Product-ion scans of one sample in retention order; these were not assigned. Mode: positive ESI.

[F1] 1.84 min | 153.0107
"peak_mz","RelativeIntensity %"
"97.0092","100"
"78.9960","27"
"141.0170","26"
"101.0150","23"
"140.9812","21"
"104.9925","13"
"141.9846","12"
"122.9696","12"
"150.9681","9"
"79.0204","9"
"132.0111","7"
"123.0065","6"
"83.9920","5"
"90.9790","5"
"90.9480","4"
"138.8731","4"
"88.9915","4"
"110.0248","4"
"139.0030","4"
"93.0002","3"
"95.0439","3"

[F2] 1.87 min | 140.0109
"peak_mz","RelativeIntensity %"
"97.0075","100"
"78.9959","66"
"99.0044","59"
"124.9672","36"
"104.9580","15"
"95.9992","14"
"123.9222","10"
"119.0173","9"
"81.0140","8"
"101.9935","8"
"117.0154","8"
"133.0238","8"
"126.9844","7"
"100.9898","7"
"88.9969","7"
"115.0165","6"
"80.9744","6"
"80.9935","5"
"77.9885","5"
"123.9748","4"
"96.9729","4"
"106.9533","4"

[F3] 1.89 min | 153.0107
"peak_mz","RelativeIntensity %"
"97.0086","100"
"140.9804","34"
"78.9965","27"
"141.0164","18"
"104.9979","18"
"79.0177","15"
"101.0151","15"
"118.0165","14"
"141.9866","12"
"139.0032","11"
"123.0095","10"
"110.0202","9"
"90.9776","6"
"140.8786","5"
"108.9869","5"
"105.9957","4"
"100.9981","4"
"88.9800","4"
"91.9485","4"
"108.9442","3"
"88.9632","3"
"125.9910","3"

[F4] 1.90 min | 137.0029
"peak_mz","RelativeIntensity %"
"95.0089","100"
"95.9992","82"
"86.9923","75"
"104.0143","47"
"116.0080","14"
"77.9845","14"
"86.0025","11"
"76.9968","10"
"125.0119","9"
"87.9289","8"
"108.0110","7"
"87.1114","6"
"105.0020","6"
"121.9164","5"
"79.0216","5"
"95.0599","4"
"94.9159","4"
"107.9903","4"
"74.9634","4"
"87.9940","4"
"100.9843","4"
"118.0032","3"

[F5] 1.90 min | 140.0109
"peak_mz","RelativeIntensity %"
"99.0030","100"
"97.0077","78"
"118.9906","30"
"110.0100","29"
"80.9909","28"
"88.9921","23"
"78.9992","16"
"124.9969","15"
"106.0094","14"
"115.9601","13"
"122.9660","13"
"106.9921","12"
"98.9774","12"
"124.9663","11"
"115.0207","10"
"98.8720","9"
"122.9870","8"
"97.0873","7"
"80.0240","6"

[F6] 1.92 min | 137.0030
"peak_mz","RelativeIntensity %"
"95.0091","100"
"95.9991","92"
"104.0146","59"
"86.9919","53"
"77.9851","25"
"87.9968","18"
"86.0025","14"
"116.0049","12"
"97.0017","8"
"87.9267","7"
"79.0216","6"
"70.9789","5"
"85.9857","5"
"125.0104","4"
"108.0117","4"
"99.0061","4"
"120.9794","3"

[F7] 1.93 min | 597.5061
"peak_mz","RelativeIntensity %"
"528.4963","100"
"519.4910","24"
"507.4973","20"
"528.9943","17"
"442.4912","17"
"537.5002","12"
"154.9856","12"
"545.9577","10"
"545.4905","10"
"247.9423","8"
"451.4992","7"
"565.9630","6"
"95.0094","6"
"529.5049","6"
"472.4972","5"
"519.7476","5"
"172.9997","5"
"566.9528","5"
"283.0420","5"
"453.9633","4"
"152.9475","4"
"250.9135","4"

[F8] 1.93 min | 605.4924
"peak_mz","RelativeIntensity %"
"545.4891","100"
"170.9586","96"
"152.9478","45"
"575.4883","15"
"545.9893","15"
"155.9357","14"
"546.4880","13"
"188.9671","11"
"566.4770","11"
"173.9448","11"
"247.9333","10"
"137.9237","9"
"168.9624","9"
"172.9542","7"
"489.4789","7"
"565.9615","7"
"171.9549","6"
"566.9584","6"
"153.9392","5"
"321.9273","5"
"123.9948","4"
"340.9290","4"

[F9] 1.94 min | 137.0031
"peak_mz","RelativeIntensity %"
"95.0095","100"
"95.9987","84"
"86.9922","71"
"104.0145","66"
"86.0029","35"
"77.9869","22"
"76.9957","12"
"116.0065","9"
"87.9272","6"
"87.9966","6"
"101.9995","5"
"97.0034","5"
"125.0050","4"
"99.0050","3"
"109.0001","3"
"87.9837","3"
"119.9217","3"
"86.1027","3"

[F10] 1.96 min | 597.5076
"peak_mz","RelativeIntensity %"
"528.4930","100"
"519.4918","25"
"528.9966","17"
"537.5046","13"
"451.4938","12"
"498.4903","12"
"136.9753","10"
"154.9861","9"
"95.0095","8"
"545.9586","8"
"507.5049","8"
"321.9299","8"
"319.9456","6"
"538.0016","6"
"170.9576","6"
"545.4905","5"
"247.9367","5"
"256.9710","5"
"529.5021","5"
"454.9241","4"
"566.9460","4"
"259.0826","4"

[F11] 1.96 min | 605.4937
"peak_mz","RelativeIntensity %"
"545.4889","100"
"170.9584","99"
"152.9479","61"
"188.9689","27"
"575.4908","24"
"155.9334","17"
"545.9895","16"
"546.4894","13"
"137.9245","13"
"247.9302","10"
"173.9453","10"
"172.9577","10"
"566.4923","10"
"565.9644","8"
"536.9826","8"
"576.4901","7"
"168.9620","7"
"171.9566","7"
"544.4861","7"
"150.9565","5"
"453.9415","5"
"566.9805","5"

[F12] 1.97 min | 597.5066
"peak_mz","RelativeIntensity %"
"528.4990","100"
"528.9985","30"
"519.4915","19"
"498.5024","13"
"451.4931","10"
"529.4820","10"
"537.4990","9"
"136.9758","9"
"507.5068","6"
"170.9560","6"
"519.5656","6"
"545.9680","6"
"386.4773","6"
"519.7185","5"
"460.4908","5"
"472.4931","5"
"247.9377","4"
"433.9512","4"
"172.9978","4"
"565.9897","4"
"320.9171","4"
"543.9501","4"

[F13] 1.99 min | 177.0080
"peak_mz","RelativeIntensity %"
"95.0094","100"
"104.0149","42"
"96.0058","28"
"116.0059","18"
"105.0129","18"
"86.0024","15"
"86.9941","12"
"117.9992","11"
"147.0065","9"
"125.0123","9"
"117.0042","8"
"97.0062","7"
"126.0099","6"
"108.9961","6"
"77.9935","5"
"146.0079","5"
"107.0015","4"
"107.9958","4"
"76.9947","3"
"159.0076","3"

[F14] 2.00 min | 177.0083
"peak_mz","RelativeIntensity %"
"95.0097","100"
"104.0142","58"
"96.0052","25"
"86.0030","24"
"116.0065","22"
"125.0111","16"
"117.0033","16"
"97.0048","15"
"105.0131","12"
"126.0104","11"
"118.0004","11"
"108.9959","9"
"146.0069","8"
"147.0052","7"
"87.9927","6"
"86.9913","6"
"106.0115","5"
"91.0548","4"
"118.9968","4"
"77.9915","3"

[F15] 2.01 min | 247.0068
"peak_mz","RelativeIntensity %"
"159.0075","100"
"187.0037","59"
"186.9294","51"
"143.0133","42"
"168.9187","37"
"143.9845","35"
"171.9052","32"
"153.8946","19"
"168.9946","18"
"90.9029","15"
"140.9950","14"
"108.9142","10"
"124.9999","8"
"189.9137","6"
"87.9055","5"
"79.0242","4"
"126.9249","3"
"99.0023","3"
"109.9755","3"

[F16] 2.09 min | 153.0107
"peak_mz","RelativeIntensity %"
"97.0079","100"
"141.0158","38"
"78.9946","26"
"140.9812","22"
"123.0091","18"
"110.0196","13"
"108.9916","12"
"122.9695","11"
"139.0015","10"
"141.9866","10"
"79.0202","9"
"101.0128","9"
"104.9967","9"
"115.0162","9"
"109.0112","8"
"100.0081","7"
"142.9965","7"
"118.0176","6"
"117.0254","6"
"111.0195","5"
"124.9948","4"
"88.9910","3"

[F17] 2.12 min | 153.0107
"peak_mz","RelativeIntensity %"
"97.0077","100"
"104.9943","21"
"78.9951","20"
"109.0122","18"
"79.0203","14"
"118.0168","14"
"140.9791","13"
"141.0168","11"
"74.9310","7"
"123.0096","6"
"90.9483","6"
"101.0136","6"
"110.0195","5"
"141.9812","5"
"88.9670","5"
"108.9889","5"
"142.9932","4"
"122.9728","3"
"89.9071","3"

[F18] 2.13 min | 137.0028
"peak_mz","RelativeIntensity %"
"95.0092","100"
"86.9924","89"
"95.9991","85"
"104.0146","42"
"77.9876","30"
"116.0060","29"
"86.0039","29"
"125.0121","14"
"109.9822","6"
"108.0093","6"
"87.9296","5"
"120.9589","5"
"96.0217","5"
"118.9950","5"
"134.9280","4"
"80.9915","4"
"90.0000","4"
"97.0058","4"
"113.0116","4"
"86.8987","4"
"95.1265","3"
"120.0021","3"

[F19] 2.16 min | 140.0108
"peak_mz","RelativeIntensity %"
"97.0080","100"
"99.0047","95"
"78.9957","65"
"124.9651","52"
"101.0002","37"
"76.9616","30"
"80.9971","24"
"127.9572","24"
"89.9942","23"
"122.9726","20"
"82.9505","18"
"96.9667","17"
"88.9900","15"
"104.9588","12"
"109.9617","12"
"129.9646","9"

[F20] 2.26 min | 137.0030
"peak_mz","RelativeIntensity %"
"95.0093","100"
"86.9929","73"
"95.9991","69"
"104.0149","59"
"86.0026","24"
"77.9874","17"
"97.0020","10"
"87.9938","8"
"125.0128","7"
"116.0060","7"
"108.0113","7"
"99.0053","6"
"76.9978","5"
"105.0183","3"
"95.0399","3"

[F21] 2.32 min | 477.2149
"peak_mz","RelativeIntensity %"
"137.0598","100"
"302.0430","83"
"317.0663","78"
"367.1578","37"
"175.0754","36"
"331.1527","35"
"151.0782","34"
"81.0693","31"
"177.0561","25"
"287.1289","20"
"189.0928","19"
"285.1090","18"
"85.0278","17"
"129.0733","16"
"311.1289","15"
"357.1739","15"
"149.0985","14"
"219.1035","14"
"163.0777","14"
"269.0812","14"
"97.0995","13"
"143.0505","13"

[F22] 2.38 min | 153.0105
"peak_mz","RelativeIntensity %"
"97.0079","100"
"78.9947","35"
"79.0199","22"
"140.9793","20"
"104.9946","20"
"101.0155","19"
"141.0185","17"
"90.9797","15"
"108.9894","14"
"110.0184","13"
"118.0171","11"
"126.9999","9"
"122.9717","7"
"71.9285","7"
"90.9465","6"
"141.9867","5"
"104.9751","5"
"74.9315","4"
"76.9620","4"
"132.0206","3"
"116.9084","3"
"115.0165","3"

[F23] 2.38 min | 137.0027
"peak_mz","RelativeIntensity %"
"95.0094","100"
"95.9989","93"
"86.9913","78"
"104.0134","54"
"86.0030","40"
"116.0067","26"
"97.0019","16"
"77.9886","15"
"87.9293","9"
"125.0105","8"
"78.9878","7"
"80.0107","7"
"87.9954","6"
"79.0210","6"
"118.9465","4"
"97.0798","4"
"123.9812","4"
"97.9992","4"
"104.9956","3"
"102.9564","3"
"113.0203","3"
"86.8769","3"

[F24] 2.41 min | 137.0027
"peak_mz","RelativeIntensity %"
"95.0098","100"
"86.9926","79"
"95.9985","59"
"104.0144","41"
"116.0067","24"
"86.0023","21"
"97.0038","10"
"77.9871","9"
"76.9988","8"
"78.0133","7"
"102.9526","7"
"118.9905","6"
"86.9713","6"
"104.9997","4"
"74.9736","4"
"79.9165","4"
"125.0147","4"
"103.9778","3"
"85.0084","3"
"77.0971","3"
"94.9134","3"

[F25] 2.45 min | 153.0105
"peak_mz","RelativeIntensity %"
"97.0084","100"
"140.9827","52"
"78.9959","45"
"118.0212","37"
"109.0119","37"
"101.0157","35"
"141.0179","20"
"123.0097","20"
"110.0208","20"
"106.9769","15"
"104.9969","13"
"88.9929","12"
"139.0008","12"
"141.9892","12"
"116.9896","10"
"142.9951","9"
"108.9904","9"
"115.0042","8"
"132.0065","7"
"77.0376","7"
"143.9680","6"
"87.9051","6"

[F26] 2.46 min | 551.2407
"peak_mz","RelativeIntensity %"
"392.1917","100"
"473.2269","83"
"512.2306","74"
"177.0079","64"
"383.1880","62"
"473.7210","45"
"464.2169","43"
"116.9865","40"
"237.0306","40"
"392.7052","37"
"134.9963","32"
"189.0063","32"
"161.1341","30"
"503.2270","30"
"249.0311","30"
"503.7311","29"
"98.9756","29"
"195.0175","27"
"531.3107","25"
"231.0180","25"
"512.7235","23"
"145.0515","23"

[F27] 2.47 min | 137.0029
"peak_mz","RelativeIntensity %"
"95.9993","100"
"95.0095","95"
"86.9922","89"
"104.0137","39"
"86.0039","31"
"116.0081","31"
"77.9867","15"
"125.0108","14"
"107.0020","13"
"105.0040","11"
"76.9975","11"
"97.0050","9"
"87.9288","8"
"108.0095","7"
"95.9593","6"
"120.9656","6"
"74.0109","5"
"92.0843","5"
"96.0403","5"
"102.9430","5"
"78.9842","4"
"96.9869","4"

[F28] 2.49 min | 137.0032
"peak_mz","RelativeIntensity %"
"86.9925","100"
"95.0087","92"
"95.9988","73"
"104.0154","60"
"86.0035","30"
"77.9857","29"
"125.0100","8"
"116.0043","8"
"99.0046","7"
"87.9954","6"
"102.9528","5"
"103.9950","5"
"117.0059","5"
"97.0047","5"
"87.9292","4"
"81.9710","4"
"74.0135","4"
"106.9869","4"
"113.0200","4"
"76.9948","3"
"87.0201","3"
"91.9848","3"

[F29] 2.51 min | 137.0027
"peak_mz","RelativeIntensity %"
"95.0095","100"
"86.9931","65"
"95.9991","60"
"104.0148","31"
"86.0015","17"
"116.0050","14"
"87.9990","8"
"125.0126","8"
"97.0013","8"
"76.9974","7"
"77.9855","6"
"86.9710","5"
"87.9292","4"
"120.9653","4"

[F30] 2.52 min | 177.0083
"peak_mz","RelativeIntensity %"
"95.0096","100"
"104.0149","48"
"96.0052","30"
"86.0022","23"
"116.0072","18"
"117.0057","14"
"147.0055","13"
"126.0096","12"
"97.0041","11"
"86.9923","11"
"118.0012","11"
"105.0130","11"
"76.9969","8"
"125.0119","7"
"109.9874","7"
"87.9968","6"
"91.0556","5"
"108.9956","5"
"78.9950","4"
"146.0064","4"

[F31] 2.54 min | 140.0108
"peak_mz","RelativeIntensity %"
"97.0082","100"
"99.0039","84"
"124.9650","59"
"78.9963","46"
"90.9824","21"
"120.0140","13"
"122.9873","12"
"126.9809","10"
"110.0090","10"
"127.9586","10"
"93.9832","9"
"96.9699","9"
"118.0158","9"
"94.9757","9"
"101.9937","8"
"107.9582","7"
"125.9713","6"
"80.9868","6"
"119.8993","5"
"122.0117","5"
"88.9881","5"

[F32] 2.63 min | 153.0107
"peak_mz","RelativeIntensity %"
"97.0080","100"
"101.0122","52"
"78.9952","35"
"88.9930","31"
"123.0067","28"
"141.0125","24"
"109.0134","23"
"132.0134","21"
"139.0019","21"
"118.0176","20"
"108.9918","20"
"138.0361","15"
"115.0170","15"
"140.9785","14"
"110.0191","14"
"126.9984","13"
"88.9682","12"
"90.9483","12"
"92.9981","12"
"121.9935","9"
"111.0172","8"
"148.9745","8"

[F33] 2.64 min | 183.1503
"peak_mz","RelativeIntensity %"
"134.9211","100"
"123.9920","72"
"72.0799","71"
"116.9093","59"
"152.9312","48"
"90.9478","46"
"115.9793","41"
"108.9576","40"
"88.9685","32"
"72.9358","30"
"144.9886","26"
"70.9526","21"
"150.9411","18"
"153.9386","18"
"167.9490","14"
"132.9260","12"
"106.9792","12"
"143.9908","12"
"116.9875","11"
"106.9247","10"
"125.9607","10"
"126.9730","9"

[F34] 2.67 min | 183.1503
"peak_mz","RelativeIntensity %"
"134.9204","100"
"123.9912","46"
"152.9301","42"
"116.9089","33"
"90.9468","21"
"144.9898","20"
"115.9810","18"
"72.9349","17"
"88.9661","17"
"108.9591","15"
"106.9786","15"
"132.9270","15"
"122.9944","13"
"143.9894","13"
"153.9386","10"
"150.9329","10"
"126.9772","10"
"150.9532","9"
"136.9350","9"
"166.9686","8"
"144.9227","8"
"170.9445","7"

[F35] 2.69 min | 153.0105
"peak_mz","RelativeIntensity %"
"97.0071","100"
"141.9895","28"
"108.9898","26"
"139.0004","25"
"140.9801","23"
"141.0184","23"
"101.0128","20"
"124.9836","15"
"110.0211","14"
"125.0034","14"
"78.9952","12"
"132.9572","11"
"104.9956","10"
"118.9106","10"
"118.0157","9"
"93.9839","9"
"79.0197","9"
"127.0038","9"
"122.9698","9"
"138.9682","8"
"93.0571","8"
"150.9555","8"

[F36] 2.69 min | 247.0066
"peak_mz","RelativeIntensity %"
"159.0081","100"
"186.9291","77"
"187.0036","66"
"143.0121","56"
"171.9051","48"
"143.9841","36"
"168.9918","30"
"168.9168","23"
"153.8938","20"
"189.9153","14"
"90.9035","13"
"140.9953","10"
"125.0016","10"
"204.9381","10"
"127.9909","7"
"171.9753","7"
"125.9769","5"
"157.0105","4"
"108.9164","4"
"154.8959","4"
"117.0118","4"
"126.9254","3"

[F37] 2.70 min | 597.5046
"peak_mz","RelativeIntensity %"
"528.4964","100"
"537.5041","20"
"565.9622","19"
"529.0023","12"
"519.4898","12"
"172.9998","11"
"520.0016","11"
"507.5007","9"
"529.4943","9"
"154.9857","8"
"545.9594","7"
"498.4969","6"
"170.9532","5"
"413.9203","5"
"545.5096","5"
"530.5197","4"
"158.9728","4"
"221.0079","4"
"136.9747","4"
"431.9449","4"
"236.9696","4"
"481.4941","4"

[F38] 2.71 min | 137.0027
"peak_mz","RelativeIntensity %"
"95.9988","100"
"95.0098","99"
"86.9922","95"
"104.0148","62"
"86.0033","21"
"116.0066","17"
"77.9868","15"
"76.9989","10"
"78.0098","6"
"97.0047","6"
"107.0051","6"
"108.0118","4"
"102.9535","4"
"99.0041","4"
"87.9991","3"

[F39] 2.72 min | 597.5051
"peak_mz","RelativeIntensity %"
"528.4952","100"
"519.4861","32"
"528.9935","31"
"136.9751","18"
"170.9599","17"
"498.4989","16"
"537.4962","15"
"395.4879","13"
"154.9872","11"
"172.9954","10"
"545.9495","9"
"451.4921","8"
"507.4922","8"
"565.9584","7"
"152.9442","7"
"472.4875","6"
"433.9486","6"
"155.9843","6"
"109.0917","6"
"520.0010","5"
"130.0116","5"
"128.0505","5"

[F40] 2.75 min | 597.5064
"peak_mz","RelativeIntensity %"
"528.4973","100"
"519.5011","25"
"507.5006","23"
"528.9965","21"
"136.9753","19"
"537.4976","19"
"498.4901","15"
"154.9891","15"
"565.9636","14"
"170.9582","12"
"519.9887","11"
"507.9821","9"
"395.4857","8"
"173.0001","8"
"529.5080","8"
"519.7321","7"
"404.4903","7"
"545.9916","7"
"454.9369","6"
"528.7288","6"
"330.9683","5"
"226.0048","5"

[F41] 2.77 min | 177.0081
"peak_mz","RelativeIntensity %"
"95.0095","100"
"104.0149","54"
"96.0054","38"
"86.0029","26"
"116.0063","23"
"117.0035","15"
"117.9994","12"
"86.9929","12"
"97.0037","11"
"125.0117","10"
"105.0139","9"
"147.0062","9"
"126.0098","9"
"146.0092","7"
"127.0074","5"
"87.9945","4"
"108.9971","4"
"94.9824","4"
"76.9963","3"

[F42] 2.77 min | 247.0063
"peak_mz","RelativeIntensity %"
"159.0075","100"
"186.9292","78"
"187.0024","55"
"143.0123","52"
"171.9061","45"
"168.9936","33"
"90.9032","28"
"125.0016","22"
"143.9845","20"
"140.9979","18"
"168.9170","16"
"189.9156","15"
"153.8924","13"
"99.0021","9"
"187.9289","6"
"186.9002","4"
"108.9190","4"
"126.9278","4"
"143.0764","4"
"160.0074","4"
"171.9788","4"
"117.0155","4"

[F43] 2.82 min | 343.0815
"peak_mz","RelativeIntensity %"
"305.0400","100"
"134.9799","69"
"79.0206","63"
"317.0698","51"
"287.0274","50"
"197.0975","46"
"335.0817","46"
"201.0462","42"
"245.0371","40"
"152.9915","40"
"154.0783","36"
"169.1035","33"
"170.0741","32"
"182.0729","30"
"183.0363","30"
"165.0272","28"
"142.0777","26"
"289.0731","25"
"187.0760","25"
"107.0531","22"
"225.0920","22"
"167.0868","22"

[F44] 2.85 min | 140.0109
"peak_mz","RelativeIntensity %"
"97.0081","100"
"124.9660","88"
"99.0014","73"
"117.0146","42"
"78.9946","39"
"98.9883","27"
"80.9912","22"
"110.9865","19"
"100.9988","19"
"124.9991","18"
"108.9981","16"
"118.0113","15"
"90.9911","15"
"79.0195","14"
"106.9709","13"
"107.0097","13"
"120.9822","12"
"110.0100","12"
"127.9879","11"
"125.1357","9"
"122.9659","9"
"137.0213","5"

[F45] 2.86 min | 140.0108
"peak_mz","RelativeIntensity %"
"97.0072","100"
"99.0027","53"
"124.9633","39"
"86.9930","20"
"78.9580","15"
"127.9886","14"
"125.9754","13"
"78.9944","13"
"110.9872","11"
"79.0193","11"
"137.9539","10"
"95.9992","10"
"125.0017","9"
"80.9910","9"
"131.9936","9"
"76.9620","9"
"88.9943","9"
"122.0205","9"
"106.9002","8"
"115.0175","8"
"110.0119","8"
"101.9901","8"

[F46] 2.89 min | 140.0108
"peak_mz","RelativeIntensity %"
"97.0077","100"
"99.0032","68"
"78.9958","19"
"124.9682","17"
"117.0188","12"
"119.0210","10"
"102.0002","8"
"125.9584","8"
"94.9743","7"
"116.9503","6"
"84.1113","5"
"118.9907","5"
"129.9707","5"
"90.9863","4"
"111.9962","4"
"126.9801","3"

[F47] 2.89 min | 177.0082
"peak_mz","RelativeIntensity %"
"95.0088","100"
"104.0144","46"
"96.0044","30"
"86.0024","26"
"116.0063","15"
"117.0043","15"
"86.9945","13"
"125.0114","11"
"105.0125","11"
"108.9943","8"
"97.0031","7"
"126.0075","6"
"118.0025","6"
"147.0070","5"
"146.0085","5"
"76.9971","4"
"77.9872","3"
"91.0516","3"

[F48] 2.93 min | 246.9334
"peak_mz","RelativeIntensity %"
"159.0084","100"
"187.0031","62"
"186.9292","61"
"171.9066","52"
"143.0126","45"
"143.9832","42"
"153.8945","34"
"168.9174","30"
"90.9036","19"
"125.0023","18"
"140.9963","15"
"108.9156","11"
"189.9157","9"
"168.9940","9"
"99.0039","7"
"158.9861","5"
"204.9388","5"
"126.9246","4"
"191.9133","4"
"125.9975","4"
"118.9124","4"
"97.0098","4"

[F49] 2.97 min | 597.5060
"peak_mz","RelativeIntensity %"
"528.4990","100"
"519.4951","23"
"172.9986","21"
"451.4901","19"
"537.5124","19"
"154.9851","15"
"565.9643","14"
"507.5048","14"
"170.9567","13"
"498.4987","12"
"529.4894","12"
"566.9634","11"
"453.9409","11"
"545.9526","10"
"95.0093","9"
"529.0103","9"
"563.9710","7"
"489.4914","7"
"136.9772","6"
"530.4850","6"
"254.9829","6"
"519.8996","6"

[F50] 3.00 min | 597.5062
"peak_mz","RelativeIntensity %"
"528.4963","100"
"528.9983","27"
"519.4935","24"
"170.9584","22"
"247.9341","20"
"565.9740","20"
"537.5044","15"
"154.9848","14"
"507.4998","13"
"172.9943","10"
"498.4876","9"
"451.4987","9"
"520.4972","8"
"250.9138","6"
"566.9634","6"
"155.9813","6"
"442.9941","6"
"353.2055","6"
"395.4826","5"
"330.9642","5"
"519.7251","5"
"349.9862","5"

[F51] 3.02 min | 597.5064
"peak_mz","RelativeIntensity %"
"528.4951","100"
"529.0070","30"
"136.9762","21"
"395.4857","19"
"545.9689","19"
"498.4904","19"
"507.5049","17"
"537.4921","15"
"247.9269","13"
"519.4884","11"
"266.9349","11"
"566.9741","11"
"565.9586","10"
"481.5143","10"
"170.9594","10"
"168.9774","9"
"172.9960","9"
"404.4815","9"
"241.2146","9"
"453.9492","8"
"268.9419","8"
"183.1231","7"

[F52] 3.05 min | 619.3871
"peak_mz","RelativeIntensity %"
"379.2621","100"
"619.3898","95"
"397.2711","89"
"253.1946","83"
"529.3181","57"
"601.3698","36"
"271.2050","34"
"254.2063","30"
"197.1379","29"
"73.0262","29"
"183.1205","28"
"487.3218","28"
"143.0842","25"
"95.0858","23"
"393.2827","21"
"543.3372","21"
"159.1187","21"
"173.1342","20"
"451.3236","19"
"107.0885","19"
"380.2634","19"
"223.1489","18"

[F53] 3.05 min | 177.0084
"peak_mz","RelativeIntensity %"
"95.0094","100"
"104.0148","53"
"96.0067","24"
"116.0068","20"
"117.0045","14"
"86.0033","13"
"86.9939","13"
"117.9997","9"
"126.0098","8"
"105.0109","8"
"125.0107","7"
"97.0065","6"
"147.0112","5"
"87.9972","5"
"108.9965","5"
"77.9906","3"
"76.9984","3"
"146.0068","3"

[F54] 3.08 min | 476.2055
"peak_mz","RelativeIntensity %"
"195.0007","100"
"255.0040","59"
"213.0117","51"
"176.9908","48"
"98.9747","48"
"116.9877","29"
"134.9968","28"
"157.1030","15"
"469.3338","15"
"153.0098","12"
"295.2380","12"
"159.1189","11"
"145.1029","11"
"451.3175","11"
"257.0076","10"
"311.2363","10"
"397.2826","9"
"225.1633","9"
"131.0880","8"
"185.1368","8"
"273.0121","7"
"255.2105","7"

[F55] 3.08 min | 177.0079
"peak_mz","RelativeIntensity %"
"95.0091","100"
"104.0154","48"
"86.0031","34"
"116.0076","30"
"117.0051","19"
"96.0049","18"
"105.0125","18"
"86.9955","14"
"97.0067","14"
"125.0112","12"
"118.0007","11"
"126.0081","7"
"108.9959","7"
"147.0075","7"
"91.0551","7"
"78.9942","5"
"146.0092","5"
"76.9938","5"
"77.9967","3"
"138.9748","3"
"118.9949","3"

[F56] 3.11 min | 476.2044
"peak_mz","RelativeIntensity %"
"195.0007","100"
"134.9924","62"
"116.9869","42"
"176.9885","35"
"98.9771","34"
"213.0109","30"
"173.1396","27"
"339.2184","23"
"73.0273","23"
"160.1280","22"
"255.0090","21"
"172.9959","19"
"293.1485","18"
"469.3390","14"
"357.2285","14"
"118.9914","13"
"133.1078","13"
"233.1531","12"
"285.0294","12"
"219.1748","12"
"451.3076","12"
"72.9372","12"

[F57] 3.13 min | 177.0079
"peak_mz","RelativeIntensity %"
"95.0098","100"
"104.0147","56"
"96.0053","46"
"86.0027","29"
"116.0068","25"
"117.9993","18"
"86.9984","13"
"117.0035","13"
"125.0129","12"
"126.0067","7"
"105.0119","7"
"146.0080","7"
"147.0053","6"
"96.9981","5"
"87.9931","4"
"88.9979","4"
"78.9924","4"
"76.9982","4"
"77.9869","3"

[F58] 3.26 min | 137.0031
"peak_mz","RelativeIntensity %"
"95.9994","100"
"86.9929","72"
"95.0088","70"
"104.0133","64"
"86.0045","47"
"77.9867","29"
"125.0132","25"
"116.0101","13"
"99.0037","10"
"87.9914","9"
"97.0047","8"
"102.9582","6"
"105.9276","6"
"82.0049","5"
"107.9878","5"
"97.9949","5"
"108.0133","5"
"94.9706","5"
"87.9281","4"
"117.1174","4"
"118.9485","4"
"120.9627","4"

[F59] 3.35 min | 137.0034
"peak_mz","RelativeIntensity %"
"95.0091","100"
"86.9926","90"
"95.9991","79"
"104.0142","64"
"77.9863","16"
"86.0027","14"
"87.9281","9"
"116.0045","8"
"96.9989","7"
"99.0057","7"
"102.9537","6"
"125.0120","6"
"87.9962","4"
"76.9976","4"
"108.0084","3"

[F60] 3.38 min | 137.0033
"peak_mz","RelativeIntensity %"
"95.0088","100"
"86.9924","88"
"95.9989","76"
"104.0152","56"
"77.9878","29"
"86.0029","29"
"76.9972","10"
"116.0072","9"
"87.9273","8"
"87.9961","7"
"97.0038","7"
"99.0070","5"
"102.9540","5"
"108.0738","4"
"87.0899","3"
"82.9789","3"
"97.9946","3"
"117.0047","3"

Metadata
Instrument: Maxis II HD Bruker q-TOF
Sample: run type: standard
Study: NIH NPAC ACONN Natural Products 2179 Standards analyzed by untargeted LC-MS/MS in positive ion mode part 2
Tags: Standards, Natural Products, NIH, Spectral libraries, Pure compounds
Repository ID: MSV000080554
